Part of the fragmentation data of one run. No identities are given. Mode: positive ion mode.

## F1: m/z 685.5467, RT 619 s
vs, over 70%	151.086 268.212 334.225 353.072 454.232 654.886 683.326
s, 30 to 70%	164.123 241.210 267.061 313.206 399.315 456.871 473.300 473.331 479.260 480.227 480.262 495.096 513.177 517.007 520.307 557.302 580.308 606.350 619.530 629.543 630.376 647.065 651.459 663.332 665.388 666.557 681.816 682.571 683.385

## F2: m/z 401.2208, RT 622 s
vs, over 70%	352.683
s, 30 to 70%	353.175 353.675
m, 10 to 30%	116.973 118.009 126.970 150.938 159.967 174.129 187.023 204.002 230.069 246.088 247.101 258.076 262.037 263.102 265.968 266.112 278.086 291.095 292.072 302.991 306.121 320.956 344.661 345.183 345.686 352.734 354.198 354.229 354.684 355.668 356.711 389.058

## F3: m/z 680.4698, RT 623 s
vs, over 70%	495.247 551.312
s, 30 to 70%	439.190 495.336 496.263 551.391 552.297 607.362 607.415 607.468 608.347 608.382 608.467 663.480 664.467
m, 10 to 30%	439.231 439.268 495.153 496.334 497.265 551.447 552.343 552.392 553.315 608.414 609.387 663.379 663.424 663.564 664.422 665.393 677.391
w, up to 10%	441.202 496.364 505.256 553.428

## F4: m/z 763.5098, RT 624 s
vs, over 70%	101.071
s, 30 to 70%	101.053
m, 10 to 30%	102.071 102.114 102.135 173.945 220.922 275.885 422.174 451.354 460.231 477.294 497.193 551.469 554.327 604.151 635.262 663.449 664.219 686.136 693.405 705.388 744.522 760.517 760.559 761.470
w, up to 10%	297.097 441.207 459.801 520.179 565.341 569.120 602.471 662.310 666.289 760.628

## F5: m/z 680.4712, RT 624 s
vs, over 70%	495.276 495.335 551.307 607.372
s, 30 to 70%	439.162 439.238 495.228 496.277 551.403 552.335 552.363 607.416 608.379 663.409 663.443
m, 10 to 30%	172.129 282.042 301.279 307.116 327.072 379.185 494.965 496.229 496.333 496.372 552.295 552.423 553.382 607.497 608.448 609.415 663.487 664.427 664.514 664.570 677.471

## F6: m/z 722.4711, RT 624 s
vs, over 70%	685.434
m, 10 to 30%	495.250 551.321
w, up to 10%	125.101 138.140 142.936 323.169 439.171 439.213 495.283 495.353 496.236 496.279 497.262 526.312 551.408 552.320 553.331 598.051 607.385 607.441 608.384 663.400 663.457 664.414 664.456 684.361 686.404 686.445 686.545 719.363 719.421 719.523 720.361 720.432 720.495

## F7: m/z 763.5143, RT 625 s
vs, over 70%	101.074
m, 10 to 30%	102.130 164.003 184.072 259.126 294.122 621.394 721.505 759.530 761.514
w, up to 10%	411.977 480.197 486.974 505.024 536.912 559.500 582.429 595.316 599.547 604.584 625.515 657.959 662.357 663.466 683.327 693.069 693.470 697.267 719.427 720.539 724.565 742.307 759.403 759.579 760.482 761.405

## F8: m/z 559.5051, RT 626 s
vs, over 70%	423.217 514.440
s, 30 to 70%	190.057 261.184 266.290 287.096 291.123 299.164 419.114 463.186 481.181 514.968 515.470 552.931 557.305

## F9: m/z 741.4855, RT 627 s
vs, over 70%	107.968 117.965 599.396 697.456
s, 30 to 70%	105.055 164.015 171.110 184.067 189.169 226.139 292.957 352.251 410.121 442.069 468.326 482.267 487.474 489.227 491.084 539.364 545.031 557.316 599.305 599.524 617.583 645.409 658.307 668.155 671.269 685.372 695.182 698.401 698.467 701.809 737.505 739.421

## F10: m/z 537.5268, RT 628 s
vs, over 70%	282.282
m, 10 to 30%	281.295 283.280 299.305
w, up to 10%	117.963 137.132 169.982 215.791 217.117 239.249 254.225 255.253 281.748 281.829 284.249 284.276 289.056 300.280 300.350 301.307 309.367 309.825 310.306 312.335 314.116 323.147 355.087 363.785 408.777 453.772 454.754 454.791 469.215 489.336 520.524

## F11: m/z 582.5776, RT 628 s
vs, over 70%	282.279
s, 30 to 70%	299.299
m, 10 to 30%	281.283 283.303 300.301 309.338
w, up to 10%	155.025 193.940 197.051 236.997 268.305 279.337 280.295 282.964 283.236 294.983 298.993 310.297 327.156 341.347 342.378 376.025 449.192 452.969 465.036 515.052 520.526 537.520 537.556 538.563 539.468 557.965

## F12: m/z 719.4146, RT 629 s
vs, over 70%	495.271
s, 30 to 70%	109.097 121.103 173.144 265.247 295.010 328.201 497.939 513.090 551.335 652.530 698.953 717.066 717.411 717.490 717.555
m, 10 to 30%	240.027 300.219 325.218 334.917 397.267 409.164 416.136 437.208 452.352 461.184 495.205 504.385 520.960 547.329 559.418 577.546 599.460 624.525 637.382 662.540

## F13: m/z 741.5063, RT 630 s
vs, over 70%	741.512
m, 10 to 30%	599.500
w, up to 10%	164.006 173.124 185.085 271.242 393.292 401.207 421.090 422.079 433.236 435.306 437.850 442.229 475.005 478.311 479.331 480.237 555.459 564.047 598.468 603.380 603.541 606.968 615.382 620.509 657.454 673.512 678.954 697.427 697.456 699.000 701.128 712.575 738.564 739.429

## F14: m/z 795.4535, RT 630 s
vs, over 70%	795.454
w, up to 10%	146.979 149.127 163.008 191.032 292.149 330.131 342.969 355.190 433.226 491.062 516.374 524.901 525.360 551.286 564.118 568.232 577.301 611.508 619.463 627.398 658.515 662.488 686.427 686.522 698.438 712.077 723.606 725.517 733.508 737.020 756.994 791.475 793.466 793.510 793.577

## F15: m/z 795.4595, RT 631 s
vs, over 70%	795.462
m, 10 to 30%	115.961 206.014 299.847 356.091 362.854 469.049 587.071 727.490 729.118 735.458 763.395 793.501
w, up to 10%	175.083 248.914 272.066 289.116 428.100 429.043 466.171 514.006 611.469 611.513 629.034 671.234 683.390 723.626 727.337 740.947 757.057 762.550 774.443 774.495 792.013 792.780 793.622

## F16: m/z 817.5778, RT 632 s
vs, over 70%	817.575
s, 30 to 70%	669.423
m, 10 to 30%	121.947 142.944 153.094 235.128 255.157 277.148 313.136 341.173 380.189 399.261 408.282 429.268 443.178 480.993 483.036 577.193 583.030 602.480 605.538 606.577 615.514 615.580 669.354 695.514 705.489 706.418 749.269 755.978 774.542 786.044 802.435 814.547 815.069 815.429

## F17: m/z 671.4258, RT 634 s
vs, over 70%	137.071 277.222 297.005 668.117 669.449
s, 30 to 70%	238.122 305.225 316.054 319.044 375.264 391.096 467.200 468.931 471.042 493.943 504.977 505.016 527.926 533.056 537.197 576.209 585.134 610.984 613.588 622.005 627.013 629.368 646.326 667.453 667.563 669.348 669.914
m, 10 to 30%	304.150 485.415 668.304

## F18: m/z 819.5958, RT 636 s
vs, over 70%	707.436
s, 30 to 70%	123.105 158.940 163.150 181.989 191.020 232.061 255.840 266.248 550.964 553.947 575.012 593.263 595.278 630.997 651.443 652.936 660.280 670.439 673.233 687.343 692.760 707.551 731.493 769.849 817.058 817.577
m, 10 to 30%	288.211 414.258 578.368 587.533 595.493 685.450 709.473 815.553 815.693

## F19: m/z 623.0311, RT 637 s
vs, over 70%	540.011 623.031
s, 30 to 70%	477.995 558.025
m, 10 to 30%	251.986 269.948 290.943 371.974 393.959 393.982 413.986 416.970 455.985 475.985 478.968 539.953 541.006 557.989 620.368
w, up to 10%	127.990 202.993 207.984 208.965 228.001 232.108 245.927 270.946 274.932 311.966 321.134 336.937 353.976 414.965 457.989 538.013 555.185

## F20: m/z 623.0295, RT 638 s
vs, over 70%	540.014
s, 30 to 70%	393.971 476.000 478.045 558.124
m, 10 to 30%	238.916 250.971 270.021 287.941 289.965 290.954 310.961 331.932 331.973 349.943 349.966 353.954 395.960 396.952 413.968 414.011 415.983 416.022 455.984 456.772 457.953 461.195 477.928 477.987 540.097 541.031 558.022 558.977 620.403 620.527 621.376

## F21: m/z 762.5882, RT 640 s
vs, over 70%	581.804 606.444 650.464 759.807
s, 30 to 70%	101.069 167.096 197.961 214.113 303.164 324.004 350.210 355.066 370.116 371.007 373.121 411.179 448.339 496.325 523.556 532.419 548.405 578.930 593.872 605.473 606.309 650.393 651.402 651.498 683.560 694.448 697.307 700.641 724.440 759.667 760.420 760.506

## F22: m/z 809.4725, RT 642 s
vs, over 70%	809.473
w, up to 10%	146.979 158.959 161.012 184.078 184.121 219.194 247.256 324.208 330.020 353.241 435.453 437.032 469.193 507.090 534.347 550.966 582.906 604.988 605.161 606.547 607.397 639.370 648.418 665.282 723.386 723.996 726.348 738.999 745.664 749.465 754.283 767.960 771.501 795.125 807.585

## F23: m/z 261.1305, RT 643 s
vs, over 70%	261.131
m, 10 to 30%	135.971 202.898 204.043 219.127 233.093 259.186
w, up to 10%	145.099 146.084 220.121

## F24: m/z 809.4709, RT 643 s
vs, over 70%	809.466
m, 10 to 30%	422.948 806.562 807.357
w, up to 10%	236.016 236.030 240.000 353.243 368.894 368.974 422.196 469.320 505.286 511.100 533.023 535.260 538.943 567.221 625.561 626.460 641.420 643.529 694.558 714.430 721.431 724.436 736.471 743.533 746.337 757.539 759.537 764.444 778.496 805.504 805.613 807.519

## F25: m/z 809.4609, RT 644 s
vs, over 70%	184.083 197.064 205.086 212.037 363.282 431.383 433.273 452.048 748.943 750.513 805.603 806.686 807.588
s, 30 to 70%	158.958 217.078 236.028 265.258 306.867 433.329 545.103 593.422 606.236 625.373 625.476 639.469 679.460 724.426 747.874 766.445 807.878

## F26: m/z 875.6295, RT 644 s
vs, over 70%	875.627
s, 30 to 70%	132.967 217.113 872.560 872.656
m, 10 to 30%	133.974 164.033 267.047 269.980 307.287 329.013 389.003 463.018 556.037 594.256 602.403 640.037 671.408 672.997 685.480 707.251 756.615 768.945 803.443 805.543 809.544 810.517 812.939 848.935 862.291 871.652 872.252 873.134 873.574 873.972 874.127

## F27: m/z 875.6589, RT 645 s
vs, over 70%	875.667
m, 10 to 30%	544.379
w, up to 10%	204.980 275.056 307.012 355.068 356.861 402.956 433.300 522.301 524.328 541.130 548.972 603.552 615.134 643.501 687.223 736.368 762.397 762.536 807.907 809.403 809.497 812.482 815.148 825.950 829.395 843.646 872.219 872.616 872.661 873.344 873.565 873.653 874.111

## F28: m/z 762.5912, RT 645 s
vs, over 70%	650.454
s, 30 to 70%	95.089 131.999 261.129 293.050 306.138 363.192 382.215 392.281 408.206 418.254 419.254 426.199 446.275 470.959 494.328 530.324 538.326 548.418 606.457 651.450
m, 10 to 30%	141.131 164.009 196.067 214.892 216.128 244.124 260.141 282.061 362.212 418.193 446.348 474.334 492.343 696.520 759.452

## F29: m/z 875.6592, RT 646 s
vs, over 70%	875.672
w, up to 10%	177.082 204.986 205.123 217.159 221.155 287.012 299.099 377.794 415.044 430.039 508.072 584.308 591.546 622.513 629.417 633.405 659.043 729.009 744.517 746.483 747.098 753.628 789.368 793.378 807.105 809.463 810.510 833.127 833.231 836.573 859.163 872.245 872.593 873.388 873.432

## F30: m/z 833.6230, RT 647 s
vs, over 70%	355.070
s, 30 to 70%	239.085 299.066 559.321 683.402 831.609
m, 10 to 30%	132.972 148.069 167.058 193.073 221.088 225.031 238.083 267.089 267.145 281.050 285.125 297.093 332.961 341.010 357.102 376.172 415.094 416.047 429.084 503.090 558.276 641.722 662.350 670.414 685.424 763.508 765.672 788.560 793.017 831.698

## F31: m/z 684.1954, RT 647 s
vs, over 70%	341.023 359.040 429.092
s, 30 to 70%	207.029 221.090 223.084 225.042 239.096 285.014 342.023 343.024 355.066 356.072 400.982 429.058
m, 10 to 30%	115.087 147.061 149.042 150.048 167.063 208.020 222.090 239.125 240.089 267.006 267.997 281.048 285.054 299.035 357.076 358.997 360.029 373.084 419.029 430.064 681.291

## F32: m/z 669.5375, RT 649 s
vs, over 70%	669.534
m, 10 to 30%	109.098 139.102 188.783 215.040 223.051 227.000 255.235 259.144 264.259 304.953 349.145 373.297 374.286 442.992 485.254 499.028 526.185 543.442 561.023 562.266 600.929 603.221 604.545 605.504 622.040 626.008 628.913 630.363 631.066 666.530 667.089 667.242
w, up to 10%	360.217 610.940 631.503

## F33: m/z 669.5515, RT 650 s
vs, over 70%	669.557
m, 10 to 30%	373.281 629.479 667.521
w, up to 10%	137.970 158.959 159.117 175.123 246.970 257.090 265.957 275.921 285.167 301.010 309.260 314.997 319.877 370.273 371.935 375.286 403.208 478.894 563.321 578.222 587.400 588.466 621.974 622.946 629.517 630.398 630.475 632.389 635.922 660.424 666.473 666.537

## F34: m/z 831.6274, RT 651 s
vs, over 70%	281.058 285.087 579.339 719.453
s, 30 to 70%	149.038 155.972 221.079 222.967 226.973 279.176 282.030 283.029 341.000 355.064 357.063 377.158 405.025 419.005 429.122 457.233 489.039 534.402 534.838 547.061 547.861 683.344 765.244 767.724 771.002 774.514 785.531 787.402 787.473 787.523 788.452 830.093

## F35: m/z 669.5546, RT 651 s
vs, over 70%	373.272
m, 10 to 30%	175.029 185.135 220.019 264.272 282.283 289.145 295.156 343.228 373.348 375.252 377.316 397.025 403.053 477.009 485.405 573.470 601.187 603.476 604.377 622.013 622.087 623.038 648.460 667.501 667.768
w, up to 10%	314.259 355.053 374.289 478.144 551.035 605.164 629.435 631.610 659.249 660.682

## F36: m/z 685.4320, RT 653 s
vs, over 70%	685.442
m, 10 to 30%	133.101 150.054 176.067 201.030 221.081 441.273 615.507 683.607
w, up to 10%	265.254 279.126 285.019 335.139 359.057 361.040 429.101 431.082 483.398 495.282 502.430 503.329 505.356 525.037 608.975 614.240 615.763 616.538 617.510 627.541 637.984 642.027 644.502 645.035 682.256 682.505 683.505

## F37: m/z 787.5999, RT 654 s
vs, over 70%	787.611
m, 10 to 30%	785.518
w, up to 10%	124.997 184.062 184.099 186.992 199.085 221.095 287.154 309.170 377.325 391.126 426.251 456.286 569.169 575.469 581.271 607.383 628.410 683.436 695.167 701.024 703.013 705.049 721.266 747.324 762.339 783.195 784.149 784.193 784.351 785.142 785.567 785.999

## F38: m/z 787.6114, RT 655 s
vs, over 70%	787.619
m, 10 to 30%	132.988 177.035 184.070 242.953 721.312 763.566 786.039
w, up to 10%	162.051 164.017 184.002 185.089 186.083 231.070 318.957 422.218 426.349 479.234 491.379 496.278 532.379 579.314 586.571 598.033 603.460 605.487 611.167 639.801 653.985 702.107 703.602 716.561 717.138 725.018 783.676 784.660

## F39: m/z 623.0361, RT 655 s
vs, over 70%	540.010 623.035
s, 30 to 70%	393.975 478.003
m, 10 to 30%	103.007 127.008 132.999 162.991 209.976 252.927 266.945 288.926 291.001 292.007 292.945 294.949 311.972 329.938 331.950 331.991 336.972 392.002 395.979 411.985 413.976 415.989 455.983 475.991 540.986 558.002 558.027 619.382 619.449
w, up to 10%	269.993 333.910 478.961

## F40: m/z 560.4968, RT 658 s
vs, over 70%	560.492
m, 10 to 30%	141.159 205.041 333.164
w, up to 10%	201.033 207.969 216.928 217.088 250.993 254.973 275.802 284.250 304.265 323.162 339.260 367.205 378.304 452.965 479.980 515.373 519.328

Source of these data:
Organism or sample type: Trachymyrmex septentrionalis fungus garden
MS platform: maXis
Extract: dichloromethane-methanol 2:1
Method: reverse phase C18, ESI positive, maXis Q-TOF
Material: fungus garden
Latitude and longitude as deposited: 33.08 N, 81.77 W
Data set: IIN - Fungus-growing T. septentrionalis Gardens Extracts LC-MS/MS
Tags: Trachymyrmex septentrionalis, Fungus-growing ants
